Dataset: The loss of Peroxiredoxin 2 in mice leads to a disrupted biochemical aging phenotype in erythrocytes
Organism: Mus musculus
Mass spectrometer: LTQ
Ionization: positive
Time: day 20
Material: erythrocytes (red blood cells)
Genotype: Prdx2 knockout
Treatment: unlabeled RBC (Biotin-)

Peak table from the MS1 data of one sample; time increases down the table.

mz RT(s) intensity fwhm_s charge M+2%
461.3 292 1.4e4 4 - -
876.0 292 1.2e4 3 - -
857.2 292 9.7e3 5 - -
843.9 292 8.5e3 2 - -
288.2 293 3.5e4 2 - -
649.6 293 3.3e4 3 1 -
572.1 293 2.1e4 2 - -
337.2 293 1.9e4 6 - -
564.3 293 1.6e4 3 - -
769.7 293 1.4e4 4 - -
479.4 293 9.4e3 4 - -
682.0 293 2.3e4 1 - -
641.0 293 2.2e4 2 - -
193.2 293 1.9e4 6 - -
701.4 293 1.6e4 2 - -
665.3 293 1.4e4 2 - -
278.1 294 4.1e4 3 - -
423.3 294 3.1e4 2 - -
333.4 294 9.4e3 4 - -
672.4 294 8.9e3 3 - -
154.3 294 8.5e3 11 - -
343.2 294 3.8e4 3 - -
416.3 294 2.3e4 2 - -
460.1 294 1.6e4 3 - -
432.3 294 1.4e4 7 - -
312.6 294 1.3e4 5 - -
433.2 294 1.2e4 2 - -
467.1 294 9.1e3 4 - -
409.3 295 3.2e4 2 - -
456.2 295 1.4e4 6 - -
342.2 295 1.4e4 4 - -
622.6 295 1.4e4 7 - -
320.2 295 1.3e4 9 - -
488.2 295 1.2e4 3 - -
700.9 295 9.1e3 3 - -
734.1 295 8.2e3 3 - -
618.5 295 7.9e3 8 - -
813.2 295 7.3e3 2 - -
255.2 295 6.3e4 2 - -
250.1 295 3.5e4 3 - -
